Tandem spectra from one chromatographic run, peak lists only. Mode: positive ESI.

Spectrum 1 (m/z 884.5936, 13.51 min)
713.4434; 100
884.5964; 91
714.4478; 29
277.2185; 28
133.0821; 22
147.0776; 22
233.1880; 22
757.4671; 15
715.4593; 14
359.2029; 11
868.5490; 11
175.0949; 8
544.3218; 8
625.3788; 8
163.1084; 8
758.4836; 8
669.4083; 8
880.5916; 8

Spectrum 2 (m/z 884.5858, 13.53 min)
884.5936; 100
713.4446; 84
714.4498; 36
133.0858; 26
233.1892; 24
715.4547; 22
89.0576; 20
277.2150; 19
147.0799; 18
868.5701; 16
278.2155; 14
880.5990; 12
134.0919; 11
259.2153; 9
582.3524; 9
433.8617; 8
869.6171; 8
147.1052; 8

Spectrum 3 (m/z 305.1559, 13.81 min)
305.1560; 100
303.1348; 11
212.2352; 4
138.9056; 3
80.9474; 2

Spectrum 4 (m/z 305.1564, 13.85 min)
305.1570; 100
303.1413; 17
87.9854; 5
190.9048; 5
303.3073; 4

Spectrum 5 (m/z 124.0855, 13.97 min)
124.0838; 100
100.9458; 7

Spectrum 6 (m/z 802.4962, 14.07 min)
802.4979; 100
798.5416; 11
669.4144; 7
799.5538; 5
729.3984; 5
375.1959; 4
670.3976; 3
551.3020; 3
122.0688; 2
391.1737; 2
288.1498; 2
522.2841; 2
781.5163; 2
243.1213; 2
215.0928; 2
272.1547; 2
216.1041; 2
595.3026; 2

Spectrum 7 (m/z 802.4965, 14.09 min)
802.4963; 100
798.5375; 8
669.4109; 6
271.1520; 4
133.0923; 4
303.1354; 3
89.0592; 3
713.4407; 3
287.1454; 3
799.5342; 3
375.1966; 3
799.5900; 3
798.6188; 2
670.4327; 2
729.4047; 2
244.1194; 2
781.5162; 2
463.2330; 2

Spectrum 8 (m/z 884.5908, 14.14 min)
884.5960; 100
713.4393; 65
233.1885; 33
133.0851; 24
277.2141; 24
714.4421; 16
147.0780; 16
89.0581; 15
165.0892; 15
177.1080; 14
625.3914; 12
867.5867; 11
463.2495; 10
758.4978; 9
209.1169; 9
435.2231; 8
567.2886; 8
231.1765; 8

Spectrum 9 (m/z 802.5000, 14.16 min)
802.4985; 100
798.5466; 12
315.1796; 4
375.1985; 4
669.4105; 4
243.1159; 4
670.4309; 4
799.5825; 4
199.0911; 3
523.2601; 3
331.1726; 3
479.2471; 3
463.2462; 3
259.1114; 3
185.0835; 2
798.4556; 2
799.5225; 2
799.1226; 2

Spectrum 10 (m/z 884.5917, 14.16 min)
884.5896; 100
713.4386; 40
133.0865; 30
277.2132; 27
233.1873; 27
714.4486; 17
87.0435; 15
867.5724; 14
278.2180; 12
868.6105; 11
133.0658; 10
309.1966; 9
757.4733; 9
317.8651; 8
670.4157; 8
129.9863; 8
177.1066; 8
456.2649; 7

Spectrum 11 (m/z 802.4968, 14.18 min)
802.4974; 100
798.5574; 7
215.0806; 5
669.4157; 4
670.4117; 3
463.2426; 3
287.1523; 3
311.2977; 3
799.5508; 3
199.0951; 3
245.1007; 3
288.1508; 3
781.5284; 3
551.2929; 2
155.0655; 2
193.1203; 2
729.3943; 2
271.1476; 2

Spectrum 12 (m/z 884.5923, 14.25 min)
884.5916; 100
311.2952; 31
233.1884; 31
713.4459; 20
757.4759; 13
277.2150; 12
758.4667; 12
133.0819; 11
714.4011; 9
868.5618; 9
234.1970; 8
581.3382; 8
714.4438; 7
87.0455; 7
177.1107; 7
259.1152; 7
209.1150; 6
175.1113; 6

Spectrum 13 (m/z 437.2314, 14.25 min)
437.2329; 100
434.7484; 20
329.2119; 6
185.8851; 6
163.0022; 5
418.2507; 5
435.2135; 5
419.2327; 4
158.9595; 4
377.1809; 4
369.9839; 3
389.8883; 2

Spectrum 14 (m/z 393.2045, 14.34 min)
393.2057; 100
226.9480; 30
391.1867; 21
158.9591; 10
245.0115; 9
391.2413; 7
90.9695; 6
391.1404; 6
184.8898; 6
223.0585; 6
391.2707; 5
257.9343; 4

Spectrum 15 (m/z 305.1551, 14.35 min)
305.1579; 100
303.1374; 13
276.9836; 2

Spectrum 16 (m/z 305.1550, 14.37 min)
305.1573; 100
303.1455; 11
303.0687; 6

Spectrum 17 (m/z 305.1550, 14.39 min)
305.1532; 100
303.1367; 19
158.9669; 13
240.8885; 12
303.0944; 11
91.9711; 8
212.2348; 8
259.9175; 8
91.0543; 7
238.0652; 4

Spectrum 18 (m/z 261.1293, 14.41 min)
261.1305; 100
90.9729; 12
205.0859; 4

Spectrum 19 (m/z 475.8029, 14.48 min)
177.1113; 100
475.8049; 83
467.2899; 72
464.8074; 62
133.0830; 42
233.1889; 40
89.0587; 34
473.3360; 34
345.7423; 33
408.7502; 32
407.1921; 30
113.1342; 30
93.0679; 26
277.2306; 26
409.2546; 24
121.0649; 23
254.1361; 23
411.7212; 23

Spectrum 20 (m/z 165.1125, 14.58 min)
165.1110; 100
148.0882; 20
124.0861; 14
107.0600; 8
149.0868; 7

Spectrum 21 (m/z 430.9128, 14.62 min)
226.9499; 100
177.1137; 25
90.9735; 22
158.9642; 16
364.7235; 10
368.1995; 9
428.2192; 9
315.1736; 9
133.0843; 8
424.2711; 8
294.9376; 8
428.7285; 8
429.2883; 7
119.0680; 7
320.8766; 7
423.7737; 7
415.2668; 7
263.1459; 6

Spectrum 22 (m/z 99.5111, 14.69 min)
88.0029; 100
97.0090; 76
98.0072; 15
89.0016; 14
78.9967; 11

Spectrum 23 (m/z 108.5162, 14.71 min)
87.0026; 100
96.0082; 56
77.9969; 10
78.9967; 10
98.0107; 9
104.0301; 8
105.0098; 8
99.9439; 8
82.9805; 7

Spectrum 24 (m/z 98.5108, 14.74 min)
96.0068; 100
97.0084; 57
87.0030; 29
95.0068; 15
77.9990; 13
88.0062; 12
90.9177; 11
90.9453; 11

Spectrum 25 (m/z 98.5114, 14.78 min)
96.0098; 100
87.0021; 83
90.9477; 18
95.0110; 16

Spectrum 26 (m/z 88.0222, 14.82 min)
86.0082; 100
83.9996; 40

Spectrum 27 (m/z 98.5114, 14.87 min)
87.0022; 100
96.0081; 91
88.0032; 8
88.9463; 8
86.0054; 7
86.8677; 6
95.0110; 5
97.0110; 5
90.9486; 4

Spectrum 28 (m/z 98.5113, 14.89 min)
96.0082; 100
87.0037; 34
90.9475; 18
77.9988; 15
82.9925; 4
88.0030; 4
92.9532; 4

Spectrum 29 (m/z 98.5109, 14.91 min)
87.0031; 100
96.0078; 50
86.0060; 11
95.0102; 9
97.0089; 6
87.0525; 5
87.8847; 5
95.9776; 4
86.9555; 3
90.9334; 3
96.1150; 2

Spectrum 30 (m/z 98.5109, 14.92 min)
87.0021; 100
96.0084; 72
77.9972; 6
78.9983; 6
88.0029; 5
89.9397; 4

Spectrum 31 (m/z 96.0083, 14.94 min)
87.0035; 100
96.0077; 52
90.9467; 13
86.0037; 9
77.9986; 7
85.0045; 3
87.1057; 3
88.0054; 2
79.0011; 2
82.9945; 2

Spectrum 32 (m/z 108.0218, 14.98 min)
87.0036; 100
96.0074; 49
99.0129; 27
105.0130; 15
97.0104; 11
90.9583; 10
99.9480; 10
90.9513; 8
77.9986; 7
89.9324; 5

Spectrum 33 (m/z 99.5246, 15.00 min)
87.0023; 100
96.0094; 77
90.9475; 15
88.9358; 10
97.0103; 6
89.9412; 5

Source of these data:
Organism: Citrus sinensis
MS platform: maXis 4G
Sample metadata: material: leaf; extract: ethanol (100%)
Dataset: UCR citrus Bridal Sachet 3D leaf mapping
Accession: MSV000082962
